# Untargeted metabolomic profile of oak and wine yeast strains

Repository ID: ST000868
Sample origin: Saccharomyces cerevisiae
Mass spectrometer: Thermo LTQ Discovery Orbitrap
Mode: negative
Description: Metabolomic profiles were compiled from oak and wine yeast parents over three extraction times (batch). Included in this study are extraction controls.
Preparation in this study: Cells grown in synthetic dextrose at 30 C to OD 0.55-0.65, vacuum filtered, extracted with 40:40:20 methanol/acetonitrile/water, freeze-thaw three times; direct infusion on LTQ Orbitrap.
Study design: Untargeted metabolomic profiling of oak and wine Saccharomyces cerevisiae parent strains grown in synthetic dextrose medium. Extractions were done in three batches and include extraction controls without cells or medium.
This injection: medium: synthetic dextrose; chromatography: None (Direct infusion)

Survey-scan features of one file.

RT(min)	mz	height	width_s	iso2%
0.04	311.296	4.4e4	3	-
0.05	196.963	2.9e4	3	-
0.06	357.085	2.8e4	2	-
0.07	96.961	7.2e6	1	-
0.07	367.106	1.3e6	2	-
0.07	307.195	9.6e5	8	-
0.07	293.180	5.8e5	15	-
0.07	359.120	4.9e5	2	-
0.07	366.109	2.8e5	2	-
0.07	141.017	1.8e5	2	-
0.07	320.988	1.3e5	2	-
0.07	212.946	1.2e5	2	-
0.07	153.017	1.2e5	2	-
0.07	201.039	9.2e4	1	-
0.08	299.006	4.9e5	12	-
0.08	238.892	3.6e5	3	-
0.08	479.069	3.2e5	4	-
0.08	418.956	3.0e5	2	-
0.08	260.874	1.5e5	2	-
0.08	238.901	1.1e5	3	-
0.08	299.016	6.9e4	2	-
0.08	399.734	3.2e4	4	-
0.09	374.817	5.2e4	2	-
0.10	279.164	4.0e5	7	-
0.10	314.865	5.5e4	2	-
0.10	285.272	3.4e4	6	-
0.10	79.958	3.2e6	3	-
0.10	299.260	5.4e4	9	-
0.10	353.201	2.8e4	3	-
0.12	96.961	2.0e7	3	-
0.12	336.859	1.4e6	7	-
0.12	284.268	4.4e5	9	-
0.12	456.809	3.8e5	8	-
0.12	265.148	2.6e5	8	-
0.12	325.185	1.0e5	12	-
0.12	218.914	8.0e4	8	-
0.12	357.087	3.0e4	5	-
0.12	66.086	2.5e4	7	-
0.13	194.928	3.5e6	6	-
0.13	255.233	3.2e6	8	1
0.13	227.202	1.7e6	7	-
0.13	314.877	3.0e5	5	-
0.13	196.924	2.6e5	6	-
0.13	241.218	2.2e5	8	-
0.13	292.896	1.4e5	4	-
0.13	98.965	1.3e5	10	-
0.13	81.954	1.3e5	5	-
0.13	434.828	1.0e5	6	-
0.13	294.183	8.7e4	6	-
0.13	87.009	6.8e4	4	-
0.13	149.046	6.5e4	14	-
0.13	253.218	6.2e4	10	-
0.13	330.851	6.0e4	6	-
0.13	309.175	5.5e4	5	-
0.13	339.201	5.4e4	15	-
0.14	216.910	5.4e6	8	-
0.14	79.958	3.8e6	2	-
0.14	98.956	9.1e5	8	-
0.14	338.855	1.8e5	6	-
0.14	97.960	1.4e5	9	-
0.14	450.801	6.8e4	5	-
0.14	374.854	5.8e4	4	-
0.14	474.778	5.3e4	7	-
0.14	234.883	4.3e4	4	-
0.14	121.030	2.8e4	4	-
0.14	352.833	4.7e5	7	-
0.14	218.906	4.1e5	8	-
0.14	71.014	4.0e5	11	-
0.14	269.249	1.6e5	9	-
0.14	297.244	8.5e4	7	-
0.14	236.894	8.1e4	7	-
0.14	458.804	6.7e4	8	-
0.14	269.213	6.4e4	9	-
0.14	148.992	5.8e4	8	-
0.14	156.937	3.0e4	5	-
0.14	73.030	3.0e4	3	-
0.15	101.025	6.9e5	10	-
0.15	89.025	6.6e5	15	-
0.15	113.025	6.3e5	12	-
0.15	78.959	3.5e5	10	-
0.15	119.036	3.3e5	10	-
0.15	143.036	1.7e5	13	-
0.15	131.036	8.6e4	13	-
0.15	195.927	5.7e4	5	-
0.15	83.014	5.6e4	8	-
0.15	213.187	4.1e4	3	-
0.15	311.296	3.7e4	13	-
0.16	85.030	1.6e5	12	-
0.16	118.981	1.3e5	12	-
0.16	87.009	7.3e4	7	-
0.16	294.887	4.9e4	6	-
0.17	232.884	7.5e5	7	-
0.17	59.014	2.4e5	12	-
0.17	472.783	2.1e5	7	-
0.17	354.830	8.7e4	6	-
0.17	399.747	3.9e4	4	-
0.17	171.140	3.4e4	8	-
0.18	96.963	2.0e5	9	-
0.18	95.014	9.8e4	7	-
0.18	217.909	7.7e4	7	-
0.18	96.957	5.6e4	4	-
0.18	368.807	5.4e4	6	-
0.18	234.879	5.3e4	7	-
0.18	271.228	5.3e4	6	-
0.18	488.756	4.4e4	5	-
0.19	108.997	1.2e5	7	-
0.19	314.980	1.4e5	7	-
0.19	206.938	7.6e4	6	-
0.20	178.964	7.6e5	12	-
0.20	194.937	5.0e5	4	-
0.20	358.842	1.5e5	5	-
0.20	285.010	1.4e5	5	-
0.20	156.927	1.1e5	9	-
0.20	374.817	9.1e4	4	-
0.20	224.948	8.1e4	4	-
0.20	254.959	7.1e4	7	-
0.20	234.914	4.2e4	6	-
0.21	216.919	4.5e5	6	-
0.21	238.892	4.4e5	6	-
0.21	254.866	2.3e5	5	-
0.21	434.929	1.9e5	5	-
0.21	238.901	1.6e5	5	-
0.21	495.043	9.7e4	6	-
0.21	216.929	8.5e4	6	-
0.21	280.995	6.0e4	6	-
0.21	517.025	4.6e4	4	-
0.21	240.888	4.1e4	6	-
0.21	460.005	3.8e4	3	-
0.21	72.994	3.5e4	6	-
0.21	471.080	3.4e4	6	-
0.21	284.014	3.0e4	3	-
0.22	418.957	2.6e5	5	-
0.22	238.985	2.3e5	12	-
0.22	208.974	2.3e5	11	-
0.22	190.964	2.1e5	12	-
0.22	174.948	1.4e5	5	-
0.22	174.938	1.1e5	10	-
0.22	134.917	7.8e4	8	-
0.22	380.825	7.3e4	6	-
0.22	220.974	3.9e4	4	-
0.22	369.971	3.5e4	2	-
0.22	270.840	3.3e4	3	-
0.22	180.960	3.1e4	10	-
0.22	300.010	3.1e4	4	-
0.22	285.019	2.9e4	4	-
0.23	179.057	1.1e6	12	-
0.23	277.034	7.5e5	4	-
0.23	277.024	7.0e5	4	-
0.23	161.046	3.2e5	12	-
0.23	118.943	2.9e5	15	-
0.23	141.017	2.3e5	8	-
0.23	178.973	1.5e5	5	-
0.23	389.038	1.1e5	4	-
0.23	299.015	7.3e4	6	-
0.23	487.056	6.0e4	4	-
0.23	99.008	4.9e4	15	-
0.23	480.073	3.6e4	6	-
0.23	215.033	2.4e4	4	-
0.23	359.120	5.5e5	5	-
0.23	396.798	5.8e4	5	-
0.23	190.973	5.2e4	7	-
0.23	168.991	4.9e4	5	-
0.23	261.059	4.9e4	7	-
0.23	59.050	4.9e4	6	-
0.23	221.013	4.7e4	7	-
0.23	156.991	4.1e4	7	-
0.23	362.992	3.3e4	4	-
0.24	367.106	2.1e6	4	3
0.24	260.874	2.1e5	6	-
0.24	276.848	1.7e5	6	-
0.24	153.017	1.6e5	8	-
0.24	228.920	9.4e4	6	-
0.24	440.937	8.8e4	5	-
0.24	254.875	7.8e4	5	-
0.24	336.962	6.7e4	8	-
0.24	302.977	5.9e4	5	-
0.24	260.884	4.4e4	5	-
0.24	309.175	4.0e4	4	-
0.25	366.110	4.1e5	4	-
0.25	395.248	1.6e5	7	-
0.25	381.232	1.1e5	7	-
0.25	323.190	9.4e4	6	-
0.25	247.064	8.0e4	3	-
0.25	501.051	7.5e4	5	-
0.25	456.911	6.4e4	5	-
0.25	187.042	4.4e4	11	-
0.25	125.025	3.8e4	17	-
0.25	112.938	3.4e4	3	-
0.25	292.822	3.1e4	2	-
0.26	351.222	2.8e5	7	-
0.26	212.946	1.7e5	6	-
0.26	361.008	1.7e5	5	-
0.26	320.988	1.5e5	8	-
0.26	282.034	7.4e4	6	-
0.26	307.085	7.4e4	6	-
0.26	439.274	6.9e4	7	-
0.26	321.211	6.8e4	6	-
0.26	309.192	3.5e4	10	-
0.26	217.013	2.8e4	4	-
0.27	283.030	2.6e5	7	-
0.27	486.036	5.0e4	6	-
0.27	198.955	4.8e4	7	-
0.27	127.949	3.9e4	6	-
0.28	139.008	8.9e4	5	-
0.28	216.125	3.9e4	10	-
0.28	448.275	3.8e4	10	-
0.28	204.057	2.5e4	3	-
0.28	308.199	1.4e5	8	-
0.28	186.930	5.6e4	6	-
0.28	360.011	4.6e4	5	-
0.28	196.866	3.0e4	10	-
0.29	201.039	8.4e4	8	-
0.29	330.864	4.5e4	8	-
0.29	158.935	4.1e4	7	-
0.29	425.259	3.7e4	7	-
0.29	680.223	3.5e4	4	-
0.29	318.120	3.1e4	7	-
0.30	76.970	9.7e5	11	-
0.30	274.897	7.6e4	13	-
0.30	314.890	6.8e4	3	-
0.30	141.054	5.9e4	9	-
0.30	195.799	5.3e4	6	-
0.30	142.997	4.2e4	8	-
0.31	112.986	4.1e4	6	-
0.31	115.017	3.3e4	6	-
0.32	205.053	8.1e4	12	-
0.32	171.139	4.8e4	3	-
0.32	236.912	4.6e4	18	-
0.32	699.890	4.0e4	7	-
0.32	338.210	2.8e4	6	-
0.32	223.009	2.6e4	4	-
0.32	399.747	3.9e4	8	-
0.32	783.198	3.0e4	3	-
0.33	274.868	4.0e4	7	-
0.33	334.865	3.3e4	4	-
0.34	200.982	4.7e4	12	-
0.34	419.953	2.5e4	3	-
0.35	258.894	3.8e4	7	-
0.35	162.999	2.7e4	3	-
0.36	116.963	4.8e4	6	-
0.37	94.981	3.0e6	14	-
0.37	180.989	1.4e5	21	-
0.37	486.028	4.3e4	5	-
0.39	195.803	7.1e4	22	-
0.40	352.225	3.8e4	8	-
0.42	336.899	4.0e4	14	-
0.45	220.888	1.4e5	14	-
0.45	282.252	4.9e4	33	-
0.45	206.912	4.8e4	21	-
0.45	270.881	4.8e4	18	-
0.45	94.981	3.5e6	2	-
0.45	59.051	1.4e5	16	-
0.45	326.852	1.2e5	6	-
0.45	260.880	1.1e5	7	-
0.45	157.064	5.4e4	18	-
0.45	192.904	5.1e4	14	-
0.45	338.860	4.9e4	17	-
0.45	263.028	4.5e4	21	-
0.45	116.961	3.9e4	5	-
0.45	78.967	3.7e4	21	-
0.45	159.007	3.2e4	4	-
0.47	173.958	4.1e4	5	-
0.48	214.915	3.3e4	9	-
0.48	309.191	2.5e4	3	-
0.50	116.963	5.4e4	4	-
0.50	416.843	3.9e4	5	-
0.50	699.905	3.6e4	3	-
0.50	280.903	4.3e4	5	-
0.50	486.045	4.2e4	3	-
0.50	76.964	2.4e4	13	-
0.50	66.086	2.3e4	5	-
0.51	279.164	4.1e4	5	-
0.52	138.942	8.2e4	9	-
0.52	302.927	5.4e4	19	-
0.52	439.274	3.6e4	8	-
0.52	198.955	3.2e4	11	-
0.52	196.866	2.8e4	2	-
0.54	314.874	3.7e4	5	-
0.55	219.068	4.2e4	8	-
0.56	250.907	4.1e4	5	-
0.56	295.265	3.6e4	3	-
0.56	160.950	3.2e4	6	-
0.57	94.981	3.1e6	8	-
0.57	699.892	4.2e4	6	-
0.57	171.140	4.0e4	9	-
0.57	142.093	3.0e4	2	-
0.58	100.986	1.1e5	4	-
0.58	60.993	6.2e4	2	-
0.58	157.124	4.0e4	10	-
0.58	344.865	3.7e4	11	-
0.58	236.987	3.4e4	7	-
0.58	274.897	3.2e4	6	-
0.58	178.964	3.1e4	4	-
0.58	139.036	4.2e4	7	-
0.59	195.809	6.8e4	6	-
0.60	357.088	3.3e4	5	-
0.62	336.869	2.3e4	5	-
0.63	94.981	2.9e6	4	-
0.67	699.881	4.6e4	4	-
0.67	102.061	2.1e4	5	-
0.69	680.254	4.3e4	3	-
0.69	76.964	3.4e4	3	-
0.70	292.892	4.6e4	5	-
0.72	258.895	3.0e4	3	-
